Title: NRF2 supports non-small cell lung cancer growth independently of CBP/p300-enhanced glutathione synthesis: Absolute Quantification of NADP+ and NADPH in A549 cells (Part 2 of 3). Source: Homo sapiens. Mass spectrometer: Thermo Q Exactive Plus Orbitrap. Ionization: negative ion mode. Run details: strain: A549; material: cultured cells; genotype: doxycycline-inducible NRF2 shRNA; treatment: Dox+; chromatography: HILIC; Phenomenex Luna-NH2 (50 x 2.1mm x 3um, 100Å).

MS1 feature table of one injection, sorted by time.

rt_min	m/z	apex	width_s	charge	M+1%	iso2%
6.95	73.030	4.1e5	10	-	-	-
6.95	155.947	1.5e6	2	-	-	-
6.96	94.981	1.1e6	9	-	-	-
6.96	156.944	1.1e6	3	-	-	-
6.97	76.970	3.1e5	3	-	-	-
6.98	132.982	4.5e5	4	-	-	-
6.98	82.954	2.2e5	1	-	-	-
6.99	156.944	1.1e6	6	-	-	-
6.99	175.043	1.0e6	12	-	-	-
6.99	172.950	8.0e4	8	-	-	-
7.00	73.030	3.8e5	3	-	-	-
7.00	143.021	3.0e5	4	-	-	-
7.00	172.952	7.6e4	6	-	-	-
7.00	172.965	7.1e4	12	-	-	-
7.02	61.988	9.7e5	7	-	-	-
7.02	132.982	4.4e5	7	-	-	-
7.02	141.012	3.2e5	7	-	-	-
7.04	73.030	4.1e5	5	-	-	-
7.04	154.942	1.3e5	8	-	-	-
7.05	141.012	2.8e5	5	-	-	-
7.06	175.043	9.7e5	2	-	-	-
7.06	73.030	4.2e5	4	-	-	-
7.06	76.970	3.2e5	3	-	-	-
7.06	141.012	2.8e5	6	-	-	-
7.06	78.959	2.1e5	47	-	-	-
7.07	82.954	2.2e5	8	-	-	-
7.09	175.043	1.0e6	6	-	-	-
7.09	61.988	9.2e5	1	-	-	-
7.09	142.017	2.3e5	4	-	-	-
7.10	543.966	7.8e4	14	-	-	-
7.11	156.944	1.0e6	3	-	-	-
7.11	521.984	5.0e5	13	-	-	-
7.11	279.461	7.1e4	12	-	-	-
7.11	309.472	6.8e4	12	-	-	-
7.12	155.947	1.6e6	8	-	-	-
7.12	216.986	6.4e4	6	-	-	-
7.12	142.017	3.7e5	2	-	-	-
7.13	94.981	1.1e6	4	-	-	-
7.14	127.002	1.7e6	23	-	-	-
7.14	132.982	4.2e5	2	-	-	-
7.15	156.944	1.0e6	3	-	-	-
7.15	76.970	3.0e5	4	-	-	-
7.17	155.947	1.5e6	1	-	-	-
7.17	120.022	7.0e5	3	-	-	-
7.17	142.017	6.8e5	3	-	-	-
7.17	205.013	1.3e5	9	-	-	-
7.17	68.996	1.2e5	23	-	-	-
7.17	172.966	7.5e4	10	-	-	-
7.18	73.030	4.2e5	3	-	-	-
7.18	99.007	2.2e5	8	-	-	-
7.19	155.947	1.6e6	4	-	-	-
7.19	156.944	1.0e6	4	-	-	-
7.19	175.043	9.9e5	2	-	-	-
7.19	120.022	7.2e5	1	-	-	-
7.19	330.034	4.3e5	12	1	15	-
7.19	196.053	1.6e5	13	-	-	-
7.19	142.518	1.3e5	11	-	-	-
7.19	351.013	1.1e5	10	-	-	-
7.20	142.017	6.1e5	2	-	-	-
7.21	164.012	1.6e6	12	2	19	-
7.21	61.988	1.0e6	8	-	-	-
7.21	120.022	6.8e5	3	-	-	-
7.21	285.041	2.9e5	10	1	18	-
7.21	172.966	6.9e4	8	-	-	-
7.22	76.970	3.2e5	4	-	-	-
7.22	141.012	2.9e5	10	-	-	-
7.22	241.051	1.2e5	12	-	-	-
7.22	154.941	1.2e5	12	-	-	-
7.22	120.524	1.1e5	12	-	-	-
7.24	94.981	1.1e6	7	-	-	-
7.24	132.982	4.4e5	5	-	-	-
7.24	76.970	3.3e5	2	-	-	-
7.26	60.017	1.8e6	1	-	-	-
7.26	175.043	9.4e5	3	-	-	-
7.26	120.022	5.3e5	1	-	-	-
7.27	172.950	8.8e4	24	-	-	-
7.28	156.944	1.0e6	2	-	-	-
7.28	175.043	1.0e6	2	-	-	-
7.28	132.982	4.1e5	3	-	-	-
7.28	76.970	2.9e5	2	-	-	-
7.30	82.954	2.4e5	17	-	-	-
7.31	156.944	9.9e5	2	-	-	-
7.31	172.966	7.2e4	4	-	-	-
7.32	73.030	4.2e5	11	-	-	-
7.32	76.970	3.1e5	2	-	-	-
7.32	141.012	2.9e5	10	-	-	-
7.34	175.043	9.2e5	1	-	-	-
7.35	141.012	2.7e5	4	-	-	-
7.36	175.043	9.7e5	3	-	-	-
7.36	90.972	6.5e4	44	-	-	-
7.37	156.944	1.0e6	3	-	-	-
7.37	132.982	4.3e5	8	-	-	-
7.37	99.007	2.2e5	12	-	-	-
7.39	155.947	1.6e6	16	-	-	-
7.39	89.025	2.4e5	25	-	-	-
7.40	73.030	3.9e5	3	-	-	-
7.40	172.966	7.8e4	7	-	-	-
7.40	216.989	1.2e5	314	-	-	-
7.41	68.996	1.2e5	15	-	-	-
7.41	127.002	1.7e6	11	-	-	-
7.41	94.981	1.1e6	13	-	-	-
7.41	156.944	1.1e6	4	-	-	-
7.42	73.030	3.9e5	1	-	-	-
7.42	76.970	3.1e5	4	-	-	-
7.44	60.017	1.9e6	3	1	4	-
7.44	142.020	1.6e6	2	-	-	-
7.45	73.030	4.1e5	4	-	-	-
7.47	142.020	1.5e6	1	-	-	-
7.47	76.970	2.8e5	3	-	-	-
7.47	154.942	1.2e5	7	-	-	-
7.48	175.043	9.7e5	4	-	-	-
7.50	60.017	1.9e6	1	1	4	-
7.50	116.929	1.9e5	1	-	-	-
7.51	76.970	2.9e5	2	-	-	-
7.51	172.966	6.7e4	9	-	-	-
7.51	68.996	1.1e5	10	-	-	-
7.52	127.002	1.8e6	12	-	-	-
7.52	142.020	1.6e6	1	1	19	-
7.52	132.982	4.4e5	4	-	-	-
7.52	116.929	2.1e5	11	-	-	-
7.52	172.952	7.8e4	3	-	-	-
7.52	141.012	3.0e5	9	-	-	-
7.53	60.017	1.8e6	1	1	3	-
7.54	156.944	1.1e6	1	-	-	-
7.54	175.043	1.0e6	8	-	-	-
7.54	94.981	1.0e6	2	-	-	-
7.54	538.999	1.5e5	303	-	-	-
7.56	60.017	1.8e6	5	1	4	-
7.56	82.954	1.9e5	5	-	-	-
7.57	155.002	4.2e5	36	-	-	-
7.57	76.970	3.1e5	3	-	-	-
7.60	76.970	2.8e5	2	-	-	-
7.61	99.007	2.3e5	6	-	-	-
7.61	155.947	1.6e6	5	-	-	-
7.61	156.944	9.9e5	3	-	-	-
7.61	132.982	4.6e5	5	1	2	-
7.63	76.970	3.0e5	2	-	-	-
7.63	172.966	7.0e4	7	-	-	-
7.64	142.020	1.6e6	2	-	-	-
7.64	68.996	1.2e5	5	-	-	-
7.65	141.012	3.0e5	7	-	-	-
7.66	155.947	1.7e6	5	-	-	-
7.66	132.982	4.7e5	8	-	-	-
7.69	94.981	1.1e6	4	-	-	-
7.69	155.002	4.1e5	16	-	-	-
7.70	127.002	1.7e6	6	-	-	-
7.70	61.988	1.0e6	14	-	-	-
7.73	83.025	2.3e5	176	-	-	-
7.73	76.970	3.1e5	2	-	-	-
7.73	99.007	2.1e5	6	-	-	-
7.73	172.965	6.7e4	15	-	-	-
7.74	175.043	1.1e6	6	-	-	-
7.74	155.947	1.6e6	6	-	-	-
7.74	156.944	1.1e6	10	-	-	-
7.74	141.012	3.2e5	5	-	-	-
7.75	154.941	1.2e5	10	-	-	-
7.76	82.954	1.9e5	8	-	-	-
7.77	60.017	1.9e6	2	-	-	-
7.77	76.970	2.9e5	2	-	-	-
7.77	132.982	4.2e5	2	-	-	-
7.81	132.982	4.3e5	2	-	-	-
7.81	127.002	1.7e6	10	-	-	-
7.81	76.970	3.2e5	3	-	-	-
7.81	141.012	2.8e5	6	1	11	-
7.82	142.020	1.7e6	6	1	19	-
7.83	156.944	1.0e6	3	-	-	-
7.83	132.982	4.8e5	5	-	-	-
7.83	175.043	1.0e6	4	-	-	-
7.83	99.007	2.4e5	4	-	-	-
7.85	82.954	2.4e5	5	-	-	-
7.85	68.996	1.1e5	11	-	-	-
7.86	61.988	1.0e6	12	-	-	-
7.86	172.966	7.3e4	8	-	-	-
7.87	94.981	1.1e6	20	-	-	-
7.87	73.030	4.3e5	5	-	-	-
7.87	76.970	3.0e5	4	-	-	-
7.89	82.954	2.0e5	6	-	-	-
7.91	156.944	1.1e6	2	-	-	-
7.92	132.982	4.1e5	2	-	-	-
7.93	127.002	1.6e6	6	-	-	-
7.93	141.012	2.8e5	6	1	10	-
7.93	172.950	7.6e4	10	-	-	-
7.94	142.020	1.6e6	3	-	-	-
7.94	172.966	7.7e4	3	-	-	-
7.95	155.947	1.7e6	14	-	-	-
7.95	175.043	1.0e6	5	-	-	-
7.95	132.982	4.2e5	2	-	-	-
7.96	73.030	4.0e5	6	-	-	-
7.98	76.970	2.9e5	4	-	-	-
7.98	82.954	1.8e5	3	-	-	-
7.98	60.017	1.8e6	1	1	4	-
7.99	60.017	1.9e6	1	-	-	-
8.01	61.988	9.9e5	4	-	-	-
8.01	175.043	9.7e5	3	-	-	-
8.01	132.982	4.3e5	3	-	-	-
8.01	141.012	2.8e5	6	-	-	-
8.01	154.941	1.2e5	9	-	-	-
8.02	60.017	1.7e6	2	-	-	-
8.02	172.951	7.6e4	9	-	-	-
8.03	141.012	2.9e5	7	1	9	-
8.03	76.970	2.8e5	3	-	-	-
8.04	60.017	1.9e6	4	1	4	-
8.06	142.020	1.5e6	4	-	-	-
8.06	94.981	1.1e6	6	-	-	-
8.06	60.017	1.9e6	1	-	-	-
8.06	82.954	1.9e5	2	-	-	-
8.07	141.012	2.9e5	6	-	-	-
8.07	76.970	2.9e5	2	-	-	-
8.08	156.944	9.6e5	1	-	-	-
8.08	143.021	3.1e5	4	-	-	-
8.08	99.007	2.0e5	2	-	-	-
8.09	175.043	1.0e6	4	-	-	-
8.09	410.083	1.0e5	37	-	-	-
8.10	68.996	1.2e5	18	-	-	-
8.11	155.947	1.6e6	4	-	-	-
8.11	175.043	1.0e6	4	-	-	-
8.11	76.970	2.9e5	1	-	-	-
8.11	90.972	6.8e4	18	-	-	-
8.11	60.017	1.8e6	1	1	3	-
8.11	172.966	7.3e4	9	-	-	-
8.12	60.017	1.9e6	1	1	3	-
8.12	127.002	1.7e6	16	-	-	-
8.12	156.944	1.1e6	2	-	-	-
8.12	61.988	1.0e6	6	-	-	-
8.12	73.030	4.1e5	9	-	-	-
8.12	78.959	1.5e5	100	-	-	-
8.13	76.970	3.1e5	4	-	-	-
8.14	132.982	4.4e5	5	-	-	-
8.15	94.981	1.1e6	3	-	-	-
8.16	141.012	3.0e5	7	-	-	-
8.16	155.947	1.6e6	6	-	-	-
8.16	156.944	1.1e6	5	-	-	-
8.18	132.982	4.6e5	10	-	-	-
8.18	143.021	3.1e5	7	-	-	-
8.19	60.017	1.9e6	1	-	-	-
8.19	175.043	1.0e6	2	-	-	-
8.19	73.030	4.0e5	2	-	-	-
8.19	172.950	7.8e4	10	-	-	-
8.20	142.020	1.6e6	4	-	-	-
8.20	141.012	2.9e5	7	1	9	-
8.20	141.012	2.5e5	5	1	11	-
8.20	172.966	6.7e4	5	-	-	-
8.21	175.043	1.0e6	1	-	-	-
8.24	82.954	2.0e5	6	-	-	-
8.24	142.020	1.5e6	2	-	-	-
8.24	68.996	1.1e5	4	-	-	-
8.24	61.021	6.8e4	5	-	-	-
8.25	155.947	1.5e6	4	-	-	-
8.25	156.944	1.0e6	2	-	-	-
8.26	142.020	1.5e6	2	-	-	-
8.26	172.951	7.9e4	9	-	-	-
8.28	94.981	1.1e6	4	-	-	-
8.29	175.043	9.8e5	5	-	-	-
8.29	76.970	3.2e5	10	-	-	-
8.29	141.012	2.9e5	6	1	10	-
8.29	142.020	1.6e6	9	1	18	-
8.29	73.030	4.3e5	7	-	-	-
8.29	172.966	7.0e4	20	-	-	-
8.30	61.988	9.9e5	11	-	-	-
8.30	99.007	2.0e5	3	-	-	-
8.32	155.947	1.6e6	3	-	-	-
8.32	116.929	2.2e5	46	-	-	-
8.35	82.954	1.9e5	2	-	-	-
8.37	175.043	1.0e6	7	-	-	-
8.38	60.017	1.9e6	2	-	-	-
8.38	156.944	1.0e6	2	-	-	-
8.38	132.982	4.3e5	6	-	-	-
8.38	76.970	2.9e5	2	-	-	-
8.39	60.017	1.8e6	2	-	-	-
8.39	99.007	2.0e5	4	-	-	-
8.40	143.021	3.1e5	6	-	-	-
8.40	141.012	2.9e5	11	-	-	-
8.41	60.017	1.9e6	2	1	3	-
8.42	94.981	1.0e6	4	-	-	-
8.43	127.002	1.7e6	10	-	-	-
8.44	76.970	3.3e5	7	-	-	-
8.45	142.020	1.6e6	2	-	-	-
8.45	73.030	4.3e5	3	-	-	-
8.45	89.025	2.6e5	24	-	-	-
8.45	175.043	1.0e6	3	-	-	-
8.45	141.012	3.0e5	11	-	-	-
8.45	172.951	8.4e4	20	-	-	-
8.46	127.002	1.6e6	2	-	-	-
8.47	155.947	1.7e6	10	-	-	-
8.47	156.944	1.1e6	3	-	-	-
8.47	60.017	1.9e6	2	-	-	-
8.47	132.982	4.5e5	4	-	-	-
8.47	172.952	8.5e4	8	-	-	-
8.49	60.017	1.8e6	1	-	-	-
8.49	73.030	4.2e5	11	-	-	-
8.49	99.007	2.3e5	4	-	-	-
8.51	76.970	2.9e5	2	-	-	-
8.53	132.982	4.2e5	3	-	-	-
8.54	60.017	1.8e6	1	1	3	-
8.54	142.020	1.6e6	2	-	-	-
8.55	155.947	1.5e6	2	-	-	-
8.57	132.982	4.6e5	2	-	-	-
8.57	175.043	1.0e6	3	-	-	-
8.57	141.012	3.0e5	10	-	-	-
8.58	216.986	6.4e4	20	-	-	-
8.59	76.970	3.3e5	4	-	-	-
8.59	116.929	2.0e5	13	-	-	-
8.59	172.966	6.9e4	5	-	-	-
8.60	60.017	1.8e6	1	-	-	-
8.60	172.952	9.1e4	9	-	-	-
8.60	89.025	2.3e5	13	-	-	-
8.60	360.977	1.1e5	377	-	-	-
8.61	99.007	1.9e5	2	-	-	-
8.62	143.021	3.1e5	2	-	-	-
8.62	155.947	1.7e6	6	-	-	-
8.62	156.944	1.2e6	8	-	-	-
8.62	175.043	1.1e6	4	-	-	-
8.62	132.982	4.6e5	3	-	-	-
8.62	621.002	8.5e4	196	-	-	-
8.64	141.012	3.1e5	13	1	10	-
8.65	143.021	3.2e5	9	-	-	-
8.65	172.950	8.8e4	14	-	-	-
8.65	76.970	3.2e5	4	-	-	-
8.67	82.954	2.3e5	6	-	-	-
8.67	73.030	3.9e5	3	-	-	-
8.67	141.012	2.9e5	7	-	-	-
8.69	155.947	1.5e6	4	-	-	-
8.69	175.043	1.0e6	3	-	-	-
8.70	156.944	1.0e6	3	-	-	-
8.70	76.970	3.3e5	4	-	-	-
8.70	99.007	2.3e5	7	-	-	-
8.72	94.981	1.1e6	17	-	-	-
8.72	172.966	6.4e4	17	-	-	-
8.73	60.017	1.9e6	3	-	-	-
8.75	142.020	1.6e6	3	-	-	-
8.75	175.043	1.0e6	6	-	-	-
8.75	359.015	7.7e4	294	-	-	-
8.76	99.007	2.1e5	4	-	-	-
8.76	82.954	2.0e5	13	-	-	-
8.76	68.996	1.2e5	4	-	-	-
8.77	73.030	4.1e5	6	-	-	-
8.78	94.981	1.1e6	3	-	-	-
8.78	76.970	3.2e5	5	-	-	-
8.78	155.947	1.5e6	4	-	-	-
8.78	156.944	9.8e5	3	-	-	-
8.81	155.947	1.6e6	9	-	-	-
8.81	156.944	1.1e6	2	-	-	-
8.81	94.981	1.0e6	2	-	-	-
8.81	172.951	8.2e4	14	-	-	-
8.82	73.030	4.2e5	4	-	-	-
8.83	132.982	4.7e5	13	-	-	-
8.85	156.944	9.9e5	4	-	-	-
8.85	116.929	2.2e5	24	-	-	-
8.85	127.002	1.6e6	9	-	-	-
8.85	175.043	9.9e5	4	-	-	-
8.86	94.981	1.1e6	3	-	-	-
8.87	141.012	2.6e5	5	-	-	-
8.88	132.982	4.2e5	2	-	-	-
8.89	154.956	8.5e4	7	-	-	-
8.90	94.981	1.1e6	2	-	-	-
8.91	60.017	1.7e6	2	1	4	-
8.91	175.043	9.9e5	1	-	-	-
8.92	94.981	1.1e6	2	-	-	-
8.92	156.944	1.0e6	4	-	-	-
8.93	60.017	1.8e6	1	1	4	-
8.93	142.020	1.7e6	2	-	-	-
8.93	99.007	2.2e5	9	-	-	-
8.95	76.970	3.0e5	2	-	-	-
8.96	94.981	1.1e6	4	-	-	-
8.96	132.982	4.5e5	4	-	-	-
8.99	155.947	1.6e6	4	-	-	-
8.99	156.944	1.0e6	2	-	-	-
8.99	142.020	1.6e6	5	-	-	-
8.99	141.012	3.0e5	8	-	-	-
8.99	68.996	1.3e5	27	-	-	-
8.99	172.966	6.7e4	9	-	-	-
9.03	73.030	4.3e5	5	-	-	-
9.03	175.043	9.8e5	6	-	-	-
9.03	132.982	4.5e5	3	-	-	-
9.03	143.021	3.0e5	8	-	-	-
9.04	141.012	2.9e5	5	-	-	-
9.04	154.942	1.2e5	3	-	-	-
9.05	99.007	2.3e5	2	-	-	-
9.06	61.988	1.1e6	44	-	-	-
9.06	156.944	1.0e6	2	-	-	-
9.06	127.002	1.6e6	8	-	-	-
9.06	142.020	1.6e6	4	-	-	-
9.06	94.981	1.1e6	3	-	-	-
9.06	141.023	2.5e5	42	-	-	-
9.08	94.981	1.0e6	1	-	-	-
9.09	172.950	8.9e4	11	-	-	-
9.10	155.947	1.7e6	8	-	-	-
9.10	175.043	1.1e6	3	-	-	-
9.10	132.982	4.9e5	9	-	-	-
9.10	172.952	6.8e4	3	-	-	-
9.11	73.030	3.7e5	1	-	-	-
9.12	142.020	1.7e6	6	1	18	-
9.12	94.981	1.1e6	5	-	-	-
9.13	73.030	4.1e5	5	-	-	-
9.13	76.970	3.1e5	3	-	-	-
9.14	365.556	7.6e4	72	-	-	-
9.16	172.966	6.7e4	14	-	-	-
9.17	76.970	3.3e5	2	-	-	-
9.20	141.012	2.7e5	11	-	-	-
9.20	127.002	1.6e6	6	-	-	-
